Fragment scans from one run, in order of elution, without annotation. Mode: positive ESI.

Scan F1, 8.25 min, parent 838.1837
> 25 %: 654.6172,778.6078,779.6067
5–25 %: 655.6213,838.1844

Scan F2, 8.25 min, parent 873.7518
> 25 %: 815.7003
5–25 %: 184.0737,873.7477

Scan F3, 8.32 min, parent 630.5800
> 25 %: 100.1123,630.5883
5–25 %: 264.2707
≤ 5 %: 55.0610,83.0843,266.2779,278.2899,282.2880,329.2619,356.2905,395.3003,441.3998,531.4348,595.5657,600.6138,612.5961,612.6135

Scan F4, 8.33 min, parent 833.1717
> 25 %: 833.1689
≤ 5 %: 184.0738,185.0811,492.3789,517.3669,614.6200,670.6573,752.1479,774.5647,797.6645,803.6401,811.6265,815.6823,828.5726

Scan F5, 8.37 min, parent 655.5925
> 25 %: 637.6299
5–25 %: 264.2673,282.2778,283.2804,300.2910,356.2893,381.2993,382.3005,384.3181,550.4893,619.6235,620.5636,638.3086
≤ 5 %: 59.0631,265.2642,301.2915,355.2866,383.3127,410.3340,438.3665,610.6072

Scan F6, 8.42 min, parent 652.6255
> 25 %: 634.6090
5–25 %: 264.2689,604.6054,616.6108,617.5588,652.6219
≤ 5 %: 250.2502,265.2753,339.2868

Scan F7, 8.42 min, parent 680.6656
> 25 %: 680.6662
5–25 %: 59.0634,663.4559
≤ 5 %: 264.2697,381.3005,383.3167,407.3119,409.3329,435.3444,463.3769,491.4109,495.2650,519.4387,547.4690,551.3235,563.5980,575.4990,581.6089,586.5941,603.5388,604.5994,607.3890,622.6107,678.4962

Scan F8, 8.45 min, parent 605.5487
> 25 %: 236.2380,237.2408,587.5961
5–25 %: 224.2374,225.2395,254.2479,255.2507,264.2691,265.2726,282.2804,369.3951,575.5956
≤ 5 %: 253.2707,368.3913

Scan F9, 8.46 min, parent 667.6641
> 25 %: 604.6014,622.6118,632.5647
5–25 %: 236.2372,339.2907,340.2926,367.3196,368.3243,586.5930,649.6287,650.5712
≤ 5 %: 254.2489,264.2673

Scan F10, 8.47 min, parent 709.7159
> 25 %: 88.1137,604.6021,709.7151
5–25 %: 236.2365,586.5916,622.6110
≤ 5 %: 610.6141

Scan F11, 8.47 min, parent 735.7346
> 25 %: 630.6182,636.6276,735.7311
5–25 %: 88.1137,264.2707,618.6103,648.6284
≤ 5 %: 184.0732,262.2499,282.2778,339.2962,447.3316,612.5997,612.6240,718.5275

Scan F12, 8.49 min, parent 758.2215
> 25 %: 758.2211
5–25 %: 281.0515,341.0187,355.0698,415.0369,429.0885,503.1069
≤ 5 %: 147.0657,184.0734,207.0305,221.0839,266.9988,295.1073,326.9670,741.1957

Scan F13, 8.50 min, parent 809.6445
> 25 %: 809.6439
5–25 %: 626.5821,750.5151,750.5771,774.6707
≤ 5 %: 184.0744,261.2183,262.2268,310.3097,385.2751,495.4370,496.4442,517.4347,518.4279,573.4827,574.4937,604.5378,625.5137,626.5248,629.6279,631.6566,749.5634,750.6280,756.6608,764.5548,774.7094,792.5592,792.6812

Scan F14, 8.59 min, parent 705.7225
> 25 %: 588.6130,606.6191,705.7165
5–25 %: 184.0714,266.2860,340.3593,579.5317,645.5571
≤ 5 %: 647.6010

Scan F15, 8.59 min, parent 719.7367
> 25 %: 88.1140,618.6124,632.6385
5–25 %: 184.0732,282.2755,283.2829,284.2923,333.2131,340.2994,370.3565,578.5189,602.5940,614.6189,620.5334,620.5878,620.6207,630.6154,661.5466,701.5298
≤ 5 %: 266.2749,266.2944,369.3468

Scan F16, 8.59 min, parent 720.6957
> 25 %: 579.5352,720.6954
5–25 %: 59.0630,619.6235
≤ 5 %: 88.1147,100.1132,184.0724,369.3514,605.5375,605.5634,618.6150,621.6210,621.6428,633.6317,633.6487,644.6318

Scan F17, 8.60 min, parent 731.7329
> 25 %: 632.6354,731.7368
5–25 %: 184.0721,266.2875,614.6218
≤ 5 %: 268.2983,646.5997,646.6232

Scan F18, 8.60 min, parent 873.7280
> 25 %: 873.7184
5–25 %: 786.6076
≤ 5 %: 59.0648,184.0735,185.0751,186.0752,297.0071,589.2529,815.7040,828.6686,828.7073,831.6414,838.7148

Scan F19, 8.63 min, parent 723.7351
> 25 %: 88.1133,618.6169,636.6269,723.7302
5–25 %: 264.2679,600.6055,624.6284
≤ 5 %: 250.2532,369.3499,370.3546,606.6153

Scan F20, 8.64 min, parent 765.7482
> 25 %: 580.5366,630.6084,648.6262,666.6376,765.7463
5–25 %: 100.1126,102.1289,264.2664,308.2914,618.6111,707.3599,748.5308
≤ 5 %: 59.0623,130.1127,252.2671,282.2762,448.3518,579.5244

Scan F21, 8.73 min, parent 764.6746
> 25 %: 764.6755
5–25 %: 100.1131,579.5350
≤ 5 %: 83.0868,647.6498,665.6642,762.2311

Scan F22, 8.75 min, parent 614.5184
> 25 %: 614.5172
5–25 %: 100.1135,579.3752
≤ 5 %: 55.0626,83.0854,252.9842,266.2804,266.2878,278.2863,281.0142,383.2253,429.2466,551.3007,563.3496,579.3945,579.5298,579.5483,596.4053,597.3742

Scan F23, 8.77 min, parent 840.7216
> 25 %: 660.6662,822.7164
5–25 %: 264.2661,599.4940,642.6487,678.6730,699.6672,782.5704
≤ 5 %: 100.1121,184.0740,763.5103,775.5385,780.5449,780.6099,781.5820,782.6051,793.5405,793.5645,805.5865

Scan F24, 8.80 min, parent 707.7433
> 25 %: 608.6307,707.7340
5–25 %: 88.1131,524.4761,590.6260,620.6295,644.6437
≤ 5 %: 184.0709,268.2945,268.3090,286.3124,590.6050,662.6400

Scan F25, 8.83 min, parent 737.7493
> 25 %: 88.1136,632.6336,650.6466,737.7473
5–25 %: 264.2685,614.6249
≤ 5 %: 282.2802,638.6460

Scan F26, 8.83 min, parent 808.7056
> 25 %: 748.6113,808.7015
5–25 %: 432.3506,495.4408,521.4537,535.4357,591.4972
≤ 5 %: 184.0717,509.4205,625.5139,749.5085,749.6097,791.6786

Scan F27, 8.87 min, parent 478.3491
> 25 %: 88.1135
5–25 %: 88.0758

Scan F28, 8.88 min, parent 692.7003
> 25 %: 692.7040
5–25 %: 59.0634,307.2613,657.5873,674.6389
≤ 5 %: 58.8879,264.2711,306.2752,311.2577,339.2925,368.3811,393.3388,393.3540,593.5961,614.6385,632.6260,632.6369,634.6355,634.6611,657.6459,674.6794,675.6017,675.6439

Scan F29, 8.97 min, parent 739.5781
> 25 %: 739.5862
5–25 %: 634.6494,652.6617
≤ 5 %: 59.0619,88.1130,284.2944,461.3643,648.6523,657.6367,680.4962,704.5770

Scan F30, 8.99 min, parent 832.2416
> 25 %: 832.2407
5–25 %: 281.0515,355.0702
≤ 5 %: 147.0663,184.0725,207.0309,221.0837,266.9982,295.1045,341.0189,400.9861,415.0348,429.0908,503.1068,577.1271,649.5202,772.6017,773.5111,815.2091

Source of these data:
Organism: Homo sapiens
Study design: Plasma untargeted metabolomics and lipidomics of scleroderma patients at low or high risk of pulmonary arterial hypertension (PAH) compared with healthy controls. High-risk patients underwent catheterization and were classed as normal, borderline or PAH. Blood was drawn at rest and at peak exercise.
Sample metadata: material: plasma; clinical group: healthy control; method: reversed-phase LC-MS, positive mode, QTOF; treatment: peak exercise
Dataset: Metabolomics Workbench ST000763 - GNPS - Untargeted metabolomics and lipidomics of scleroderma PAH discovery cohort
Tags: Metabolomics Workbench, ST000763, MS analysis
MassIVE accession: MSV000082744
